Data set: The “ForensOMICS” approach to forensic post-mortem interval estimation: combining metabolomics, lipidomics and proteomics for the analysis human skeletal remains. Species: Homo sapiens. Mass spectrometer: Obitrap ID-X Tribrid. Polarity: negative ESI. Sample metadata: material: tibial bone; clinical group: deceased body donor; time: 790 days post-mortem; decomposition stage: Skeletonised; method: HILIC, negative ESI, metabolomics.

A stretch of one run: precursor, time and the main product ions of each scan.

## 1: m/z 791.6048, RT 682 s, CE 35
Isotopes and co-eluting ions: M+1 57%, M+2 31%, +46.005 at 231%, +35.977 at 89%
```text
108.932 -> 6
111.980 -> 6
152.907 -> 7
160.800 -> 7
171.201 -> 8
322.819 -> 10
627.518 -> 63
655.549 -> 100
745.599 -> 93
```

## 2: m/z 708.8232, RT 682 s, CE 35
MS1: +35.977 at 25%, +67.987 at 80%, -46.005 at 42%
```text
97.003 -> 33
146.117 -> 32
164.927 -> 68
170.096 -> 29
174.956 -> 100
242.943 -> 31
300.902 -> 72
304.913 -> 32
368.890 -> 35
475.183 -> 32
530.640 -> 31
670.869 -> 33
```

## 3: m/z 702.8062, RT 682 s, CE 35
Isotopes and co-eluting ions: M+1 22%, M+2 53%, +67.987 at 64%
```text
164.927 -> 75
174.956 -> 78
232.824 -> 36
293.186 -> 37
294.885 -> 61
304.914 -> 100
347.842 -> 35
474.861 -> 37
627.305 -> 35
```

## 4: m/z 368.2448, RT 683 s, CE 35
```text
155.028 -> 42
224.076 -> 76
263.818 -> 43
284.939 -> 47
284.979 -> 47
296.096 -> 100
315.138 -> 48
324.092 -> 96
```

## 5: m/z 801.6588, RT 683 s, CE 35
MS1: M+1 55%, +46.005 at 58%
```text
88.007 -> 43
107.908 -> 52
127.922 -> 59
159.965 -> 72
198.794 -> 100
249.727 -> 84
```

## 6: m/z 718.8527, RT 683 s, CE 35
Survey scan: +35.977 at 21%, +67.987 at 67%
```text
90.102 -> 16
110.008 -> 16
154.994 -> 14
169.025 -> 14
174.956 -> 100
215.015 -> 17
242.944 -> 41
293.988 -> 18
310.931 -> 39
378.917 -> 24
486.828 -> 17
```

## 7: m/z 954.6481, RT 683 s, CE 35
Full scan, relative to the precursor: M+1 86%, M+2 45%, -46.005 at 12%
```text
106.910 -> 4
106.930 -> 5
147.858 -> 7
259.147 -> 8
337.963 -> 8
339.367 -> 9
430.860 -> 11
582.469 -> 9
704.785 -> 10
778.543 -> 34
787.576 -> 10
820.583 -> 17
903.808 -> 11
910.645 -> 100
```

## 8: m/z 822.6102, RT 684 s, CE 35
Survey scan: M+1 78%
```text
99.132 -> 14
125.065 -> 19
132.014 -> 16
138.050 -> 19
187.984 -> 19
305.851 -> 23
383.964 -> 22
635.242 -> 21
777.534 -> 100
```

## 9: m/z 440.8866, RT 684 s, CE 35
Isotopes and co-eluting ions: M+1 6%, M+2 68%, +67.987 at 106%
```text
92.119 -> 4
122.913 -> 5
146.960 -> 27
174.955 -> 100
304.912 -> 91
```

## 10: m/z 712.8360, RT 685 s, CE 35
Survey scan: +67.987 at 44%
```text
122.084 -> 11
174.956 -> 54
248.148 -> 11
304.915 -> 100
372.902 -> 17
440.890 -> 18
464.085 -> 15
533.620 -> 11
701.914 -> 13
710.264 -> 12
```

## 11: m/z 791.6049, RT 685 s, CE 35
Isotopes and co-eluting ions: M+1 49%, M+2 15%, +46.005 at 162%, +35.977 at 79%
```text
90.870 -> 7
122.843 -> 8
134.116 -> 8
160.917 -> 9
161.982 -> 9
172.094 -> 9
187.199 -> 8
269.087 -> 11
269.713 -> 11
426.465 -> 11
603.900 -> 12
627.519 -> 38
655.549 -> 100
701.542 -> 12
745.600 -> 81
```

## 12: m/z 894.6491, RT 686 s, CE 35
```text
115.013 -> 45
152.151 -> 73
172.007 -> 63
213.994 -> 75
256.731 -> 80
278.908 -> 89
282.917 -> 82
296.971 -> 72
346.297 -> 85
462.319 -> 100
```

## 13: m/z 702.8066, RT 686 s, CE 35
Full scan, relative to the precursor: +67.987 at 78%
```text
121.045 -> 35
164.927 -> 57
174.956 -> 100
277.826 -> 38
294.885 -> 54
299.123 -> 42
304.914 -> 87
317.047 -> 38
342.254 -> 39
400.824 -> 36
520.407 -> 41
584.604 -> 38
652.306 -> 43
673.449 -> 44
```

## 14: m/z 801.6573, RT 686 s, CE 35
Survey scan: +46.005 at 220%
```text
105.081 -> 49
109.105 -> 61
109.135 -> 50
121.137 -> 58
125.102 -> 67
181.210 -> 85
223.260 -> 92
292.823 -> 82
293.833 -> 84
309.968 -> 100
328.039 -> 76
549.314 -> 92
647.938 -> 89
```

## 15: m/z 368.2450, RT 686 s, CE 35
```text
61.886 -> 38
92.105 -> 41
92.858 -> 37
125.022 -> 45
224.075 -> 86
296.097 -> 64
304.916 -> 39
324.091 -> 100
```

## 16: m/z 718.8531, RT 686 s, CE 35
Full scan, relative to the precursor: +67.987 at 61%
```text
144.002 -> 16
174.956 -> 100
242.943 -> 73
271.243 -> 16
303.295 -> 17
310.931 -> 40
347.713 -> 19
378.918 -> 23
672.363 -> 23
```

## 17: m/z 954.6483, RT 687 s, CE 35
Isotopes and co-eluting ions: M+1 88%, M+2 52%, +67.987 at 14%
```text
125.164 -> 6
184.001 -> 6
203.772 -> 6
208.153 -> 6
276.965 -> 8
417.973 -> 7
580.972 -> 7
605.515 -> 9
614.700 -> 8
661.873 -> 8
678.480 -> 8
777.542 -> 12
778.545 -> 34
820.583 -> 19
837.037 -> 8
877.743 -> 8
910.645 -> 100
920.581 -> 9
```

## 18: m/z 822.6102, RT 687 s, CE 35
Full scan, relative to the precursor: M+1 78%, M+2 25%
```text
125.131 -> 83
155.153 -> 69
202.986 -> 77
208.088 -> 78
210.080 -> 90
282.806 -> 96
315.256 -> 96
354.417 -> 90
563.936 -> 100
618.194 -> 94
```

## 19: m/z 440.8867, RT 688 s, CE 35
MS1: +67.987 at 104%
```text
105.999 -> 5
125.132 -> 5
146.960 -> 32
174.955 -> 100
304.912 -> 91
328.765 -> 5
```

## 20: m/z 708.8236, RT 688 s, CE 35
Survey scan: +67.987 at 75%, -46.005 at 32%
```text
107.903 -> 30
164.928 -> 100
174.956 -> 63
227.034 -> 27
300.902 -> 30
355.908 -> 34
368.891 -> 42
436.877 -> 33
531.392 -> 27
```

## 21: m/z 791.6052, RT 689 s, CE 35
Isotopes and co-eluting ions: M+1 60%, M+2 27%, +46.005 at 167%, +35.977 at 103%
```text
142.870 -> 6
170.208 -> 6
217.977 -> 8
567.983 -> 8
627.517 -> 38
633.265 -> 10
655.549 -> 100
699.559 -> 9
745.598 -> 68
```

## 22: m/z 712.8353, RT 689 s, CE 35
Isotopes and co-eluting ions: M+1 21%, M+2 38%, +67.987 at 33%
```text
174.949 -> 15
174.956 -> 64
302.100 -> 14
304.915 -> 100
372.901 -> 25
440.888 -> 17
492.669 -> 15
612.024 -> 15
```

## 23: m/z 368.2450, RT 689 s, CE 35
```text
72.018 -> 32
120.888 -> 36
199.045 -> 45
208.970 -> 49
224.076 -> 74
231.747 -> 43
324.092 -> 100
```

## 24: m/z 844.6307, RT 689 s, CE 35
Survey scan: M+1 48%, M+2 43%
```text
131.089 -> 63
186.027 -> 82
211.247 -> 83
501.131 -> 100
502.461 -> 88
535.097 -> 98
540.133 -> 87
548.264 -> 83
```

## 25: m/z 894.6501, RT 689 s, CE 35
```text
108.876 -> 65
110.846 -> 52
120.924 -> 52
129.898 -> 75
136.826 -> 59
144.099 -> 65
166.056 -> 65
184.822 -> 85
213.135 -> 69
231.762 -> 79
301.045 -> 96
303.063 -> 87
459.879 -> 78
836.845 -> 100
```

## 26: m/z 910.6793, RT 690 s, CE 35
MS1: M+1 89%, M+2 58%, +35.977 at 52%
```text
136.060 -> 70
153.047 -> 66
162.105 -> 84
227.913 -> 75
240.786 -> 90
329.164 -> 87
345.800 -> 100
412.024 -> 90
468.938 -> 84
552.668 -> 91
679.042 -> 92
```

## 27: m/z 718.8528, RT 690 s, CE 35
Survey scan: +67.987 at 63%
```text
145.006 -> 16
174.956 -> 100
195.135 -> 14
242.944 -> 42
249.066 -> 13
276.943 -> 14
310.930 -> 19
335.293 -> 14
378.919 -> 28
504.050 -> 15
539.492 -> 15
593.680 -> 16
634.669 -> 16
```

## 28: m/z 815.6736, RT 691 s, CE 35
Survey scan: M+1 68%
```text
93.075 -> 43
118.044 -> 59
142.152 -> 64
153.970 -> 71
175.977 -> 74
220.872 -> 85
345.257 -> 86
546.455 -> 85
548.554 -> 96
555.715 -> 85
645.789 -> 93
721.170 -> 99
744.229 -> 100
```

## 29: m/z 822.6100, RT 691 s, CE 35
```text
93.861 -> 47
96.135 -> 53
151.103 -> 66
175.090 -> 77
227.931 -> 88
250.789 -> 100
254.320 -> 77
305.829 -> 87
343.731 -> 93
349.407 -> 86
```

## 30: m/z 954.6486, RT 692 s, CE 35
```text
251.145 -> 4
343.724 -> 5
646.293 -> 6
765.210 -> 4
777.543 -> 35
819.583 -> 20
909.646 -> 100
```

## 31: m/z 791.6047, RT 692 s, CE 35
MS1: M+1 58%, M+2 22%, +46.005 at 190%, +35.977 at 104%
```text
95.959 -> 4
103.977 -> 5
113.138 -> 5
125.060 -> 5
134.168 -> 6
162.932 -> 6
181.934 -> 7
202.983 -> 8
269.055 -> 7
292.694 -> 7
344.710 -> 8
462.538 -> 8
560.566 -> 8
627.518 -> 27
655.550 -> 100
745.599 -> 79
```

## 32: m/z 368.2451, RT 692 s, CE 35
```text
128.154 -> 28
224.076 -> 39
277.817 -> 31
296.096 -> 37
324.092 -> 100
```

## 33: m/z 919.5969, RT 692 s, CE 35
```text
741.604 -> 100
873.700 -> 34
```

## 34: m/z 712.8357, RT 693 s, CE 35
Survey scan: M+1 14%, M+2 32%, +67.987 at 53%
```text
91.889 -> 21
112.985 -> 22
174.956 -> 89
183.779 -> 22
304.914 -> 100
355.163 -> 22
365.244 -> 23
372.901 -> 48
440.887 -> 33
448.693 -> 20
599.159 -> 22
```

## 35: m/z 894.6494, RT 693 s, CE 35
```text
96.927 -> 57
98.012 -> 51
98.019 -> 48
120.935 -> 64
147.874 -> 89
150.179 -> 75
153.162 -> 85
201.189 -> 87
211.128 -> 87
603.557 -> 98
631.460 -> 100
```

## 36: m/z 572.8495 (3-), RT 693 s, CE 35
```text
164.927 -> 29
173.404 -> 100
174.955 -> 34
232.913 -> 25
242.942 -> 16
246.650 -> 6
262.786 -> 6
266.118 -> 6
300.901 -> 17
310.928 -> 8
313.936 -> 6
368.888 -> 22
409.069 -> 6
436.876 -> 8
506.084 -> 6
526.335 -> 10
864.026 -> 8
1512.989 -> 7
```

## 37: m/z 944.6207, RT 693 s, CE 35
```text
111.931 -> 52
113.980 -> 52
122.110 -> 61
260.762 -> 82
459.481 -> 91
506.914 -> 100
589.887 -> 97
621.306 -> 94
```

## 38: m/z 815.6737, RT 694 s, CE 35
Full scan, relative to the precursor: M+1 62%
```text
88.879 -> 52
92.907 -> 45
104.886 -> 53
125.051 -> 99
137.025 -> 83
142.828 -> 76
155.018 -> 69
202.900 -> 77
205.150 -> 79
210.786 -> 89
225.120 -> 82
227.016 -> 83
246.978 -> 94
424.091 -> 100
515.742 -> 94
```

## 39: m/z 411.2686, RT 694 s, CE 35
```text
66.044 -> 71
69.103 -> 67
78.918 -> 100
117.924 -> 78
174.226 -> 89
203.875 -> 79
236.033 -> 81
390.684 -> 88
```

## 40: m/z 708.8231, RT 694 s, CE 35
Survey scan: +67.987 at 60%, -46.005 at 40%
```text
164.927 -> 100
174.956 -> 95
255.066 -> 37
284.816 -> 45
368.890 -> 59
432.843 -> 39
474.273 -> 41
583.029 -> 38
```

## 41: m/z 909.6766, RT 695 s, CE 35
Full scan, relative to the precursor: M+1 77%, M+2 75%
```text
106.983 -> 48
108.067 -> 55
156.858 -> 78
163.073 -> 88
178.115 -> 94
206.756 -> 71
241.913 -> 85
418.040 -> 98
701.674 -> 100
759.403 -> 86
```

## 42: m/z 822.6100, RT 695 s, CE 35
```text
105.930 -> 51
122.977 -> 69
138.001 -> 73
167.063 -> 73
255.284 -> 89
355.014 -> 92
397.288 -> 96
587.949 -> 84
776.122 -> 100
```

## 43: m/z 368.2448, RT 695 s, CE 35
```text
63.077 -> 27
75.988 -> 28
216.793 -> 32
224.075 -> 58
270.170 -> 35
324.091 -> 100
332.716 -> 38
354.168 -> 32
```

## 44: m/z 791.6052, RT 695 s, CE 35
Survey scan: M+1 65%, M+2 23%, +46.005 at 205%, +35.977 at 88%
```text
97.860 -> 6
98.135 -> 5
127.003 -> 6
132.142 -> 6
151.838 -> 7
286.722 -> 8
349.934 -> 8
352.843 -> 10
565.845 -> 9
617.118 -> 10
627.519 -> 37
655.549 -> 100
699.557 -> 14
745.599 -> 46
```

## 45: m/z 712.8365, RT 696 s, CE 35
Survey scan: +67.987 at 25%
```text
96.125 -> 11
118.125 -> 12
125.151 -> 13
174.956 -> 44
175.194 -> 13
198.194 -> 13
304.914 -> 100
322.857 -> 11
372.902 -> 20
385.142 -> 15
440.889 -> 19
535.772 -> 12
```

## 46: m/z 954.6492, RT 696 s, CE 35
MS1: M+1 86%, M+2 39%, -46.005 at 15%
```text
187.030 -> 5
221.967 -> 5
260.073 -> 4
293.338 -> 6
364.365 -> 5
415.489 -> 5
777.544 -> 41
819.580 -> 24
889.768 -> 6
891.626 -> 9
909.645 -> 100
```

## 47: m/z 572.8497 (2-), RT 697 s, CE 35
```text
138.370 -> 7
140.138 -> 6
164.926 -> 45
167.630 -> 6
173.403 -> 100
173.412 -> 35
174.955 -> 42
232.913 -> 44
242.942 -> 23
254.944 -> 8
300.900 -> 39
306.529 -> 8
306.658 -> 9
368.888 -> 32
415.305 -> 10
526.334 -> 14
805.175 -> 9
1060.434 -> 10
```

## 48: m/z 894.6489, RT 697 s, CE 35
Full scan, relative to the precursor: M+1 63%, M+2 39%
```text
95.096 -> 45
137.901 -> 67
151.882 -> 73
221.220 -> 78
234.278 -> 85
305.248 -> 88
495.495 -> 84
710.741 -> 100
856.873 -> 97
```

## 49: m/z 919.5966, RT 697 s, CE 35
```text
609.507 -> 5
741.604 -> 100
873.700 -> 41
```

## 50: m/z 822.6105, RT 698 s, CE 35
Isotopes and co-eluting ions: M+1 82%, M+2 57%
```text
122.856 -> 74
125.130 -> 69
133.960 -> 61
135.159 -> 76
145.065 -> 75
229.928 -> 81
235.984 -> 89
379.213 -> 89
403.785 -> 96
481.003 -> 89
595.491 -> 99
612.978 -> 89
677.864 -> 88
746.073 -> 100
```

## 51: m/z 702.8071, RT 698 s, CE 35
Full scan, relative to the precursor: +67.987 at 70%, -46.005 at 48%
```text
125.125 -> 35
164.928 -> 61
174.956 -> 78
294.885 -> 66
304.914 -> 100
432.653 -> 40
```

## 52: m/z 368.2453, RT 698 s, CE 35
```text
82.014 -> 33
185.090 -> 34
224.076 -> 100
239.131 -> 36
296.098 -> 71
303.875 -> 35
319.366 -> 35
324.092 -> 90
```

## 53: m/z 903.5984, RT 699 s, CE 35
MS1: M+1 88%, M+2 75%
```text
93.908 -> 23
111.860 -> 28
112.985 -> 100
136.970 -> 32
253.250 -> 37
340.314 -> 39
372.094 -> 43
380.896 -> 38
437.201 -> 51
445.661 -> 42
657.943 -> 43
```

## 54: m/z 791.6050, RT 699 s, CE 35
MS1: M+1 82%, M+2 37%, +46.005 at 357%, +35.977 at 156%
```text
93.898 -> 7
93.997 -> 7
102.946 -> 7
114.103 -> 8
114.970 -> 7
161.133 -> 10
341.821 -> 14
353.872 -> 11
414.099 -> 12
488.026 -> 13
543.758 -> 13
627.517 -> 39
655.549 -> 100
699.554 -> 21
702.393 -> 16
745.600 -> 92
```

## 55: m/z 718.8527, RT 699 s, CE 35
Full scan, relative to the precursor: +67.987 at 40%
```text
105.855 -> 20
111.145 -> 20
113.133 -> 18
174.956 -> 100
182.006 -> 19
242.944 -> 49
300.260 -> 20
315.295 -> 22
319.728 -> 18
378.891 -> 18
378.920 -> 60
388.859 -> 24
532.571 -> 20
672.363 -> 42
```

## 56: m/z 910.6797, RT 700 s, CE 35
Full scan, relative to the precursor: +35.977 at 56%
```text
97.874 -> 47
153.856 -> 77
215.092 -> 88
228.185 -> 76
235.747 -> 82
512.420 -> 100
530.662 -> 85
793.932 -> 90
```

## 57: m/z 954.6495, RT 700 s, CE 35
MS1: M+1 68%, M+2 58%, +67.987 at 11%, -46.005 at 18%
```text
506.157 -> 4
538.084 -> 4
552.225 -> 5
777.543 -> 28
818.411 -> 5
819.580 -> 15
909.646 -> 100
```

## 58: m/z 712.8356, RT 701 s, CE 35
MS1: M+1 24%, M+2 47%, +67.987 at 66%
```text
125.959 -> 14
154.983 -> 13
174.956 -> 76
192.825 -> 14
263.969 -> 13
304.894 -> 19
304.914 -> 100
346.116 -> 14
360.012 -> 13
372.903 -> 22
440.858 -> 15
440.891 -> 45
513.413 -> 13
577.888 -> 16
666.209 -> 17
```

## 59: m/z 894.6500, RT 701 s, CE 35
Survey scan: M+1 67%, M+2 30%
```text
110.075 -> 41
122.078 -> 51
149.136 -> 54
151.173 -> 59
187.046 -> 73
274.830 -> 69
298.096 -> 63
309.738 -> 77
389.287 -> 75
468.874 -> 72
495.229 -> 72
612.562 -> 100
```

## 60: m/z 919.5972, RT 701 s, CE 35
```text
609.507 -> 5
741.604 -> 100
873.700 -> 31
```

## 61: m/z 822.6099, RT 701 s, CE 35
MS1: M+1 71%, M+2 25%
```text
109.151 -> 49
118.040 -> 58
125.901 -> 59
146.109 -> 76
206.961 -> 84
281.112 -> 76
385.688 -> 100
611.078 -> 93
```

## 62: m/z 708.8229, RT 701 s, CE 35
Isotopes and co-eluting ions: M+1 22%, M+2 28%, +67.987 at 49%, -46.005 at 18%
```text
164.927 -> 70
174.956 -> 100
232.914 -> 42
242.944 -> 40
300.903 -> 60
310.932 -> 33
368.888 -> 57
374.371 -> 36
510.050 -> 37
```

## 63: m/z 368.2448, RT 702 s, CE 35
```text
71.046 -> 32
89.094 -> 29
158.803 -> 35
167.206 -> 33
199.045 -> 41
224.076 -> 42
250.896 -> 41
251.182 -> 33
294.279 -> 33
296.096 -> 57
324.092 -> 100
```

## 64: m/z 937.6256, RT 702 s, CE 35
```text
107.891 -> 8
125.120 -> 7
125.126 -> 7
162.014 -> 11
200.981 -> 10
311.818 -> 9
390.212 -> 11
407.056 -> 10
517.339 -> 11
579.537 -> 10
649.445 -> 11
760.527 -> 17
837.504 -> 12
892.622 -> 100
899.790 -> 11
```

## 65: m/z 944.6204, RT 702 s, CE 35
```text
96.958 -> 58
197.213 -> 73
215.203 -> 94
310.922 -> 88
314.126 -> 93
752.831 -> 88
768.910 -> 100
904.910 -> 100
```

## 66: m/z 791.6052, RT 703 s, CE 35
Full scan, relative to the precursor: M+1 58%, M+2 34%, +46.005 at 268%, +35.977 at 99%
```text
130.085 -> 8
135.900 -> 8
157.972 -> 8
175.093 -> 9
376.964 -> 9
627.515 -> 15
655.550 -> 100
701.542 -> 14
707.024 -> 12
745.599 -> 64
```

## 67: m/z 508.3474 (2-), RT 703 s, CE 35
```text
173.401 -> 21
173.410 -> 35
174.955 -> 52
304.912 -> 100
372.900 -> 13
440.885 -> 5
```

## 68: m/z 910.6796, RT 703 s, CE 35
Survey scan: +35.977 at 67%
```text
129.827 -> 68
133.969 -> 82
196.245 -> 75
255.876 -> 96
266.028 -> 85
342.652 -> 94
387.007 -> 96
450.746 -> 96
493.299 -> 88
603.729 -> 89
607.052 -> 100
637.974 -> 86
```

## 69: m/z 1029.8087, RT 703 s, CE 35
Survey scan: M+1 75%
```text
102.142 -> 5
103.855 -> 5
120.087 -> 7
166.156 -> 6
180.928 -> 6
183.062 -> 9
238.085 -> 7
362.896 -> 9
446.857 -> 8
452.660 -> 7
547.316 -> 8
630.364 -> 9
769.667 -> 100
797.663 -> 52
919.428 -> 10
```

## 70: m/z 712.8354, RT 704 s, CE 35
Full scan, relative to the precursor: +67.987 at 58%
```text
127.155 -> 11
174.956 -> 56
193.879 -> 11
203.155 -> 11
260.738 -> 11
304.915 -> 100
372.900 -> 19
440.888 -> 25
454.013 -> 12
563.890 -> 11
```

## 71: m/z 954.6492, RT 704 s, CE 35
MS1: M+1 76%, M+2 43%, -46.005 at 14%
```text
103.935 -> 6
105.959 -> 7
109.077 -> 5
128.113 -> 6
168.994 -> 8
317.254 -> 9
319.272 -> 9
598.737 -> 9
661.241 -> 10
679.775 -> 9
778.544 -> 27
803.002 -> 9
820.586 -> 13
910.646 -> 100
939.725 -> 12
```

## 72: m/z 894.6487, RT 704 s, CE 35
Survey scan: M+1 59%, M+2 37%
```text
136.145 -> 59
150.057 -> 67
332.712 -> 81
364.101 -> 97
649.810 -> 100
668.972 -> 88
710.075 -> 95
870.515 -> 91
```

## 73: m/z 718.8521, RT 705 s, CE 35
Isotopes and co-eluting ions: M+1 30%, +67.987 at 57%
```text
93.891 -> 21
174.956 -> 100
242.944 -> 69
378.918 -> 34
531.569 -> 22
652.006 -> 24
```

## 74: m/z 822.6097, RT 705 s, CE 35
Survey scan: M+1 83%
```text
98.119 -> 50
109.930 -> 60
124.112 -> 57
196.911 -> 88
223.209 -> 98
231.237 -> 95
534.448 -> 100
664.737 -> 95
```
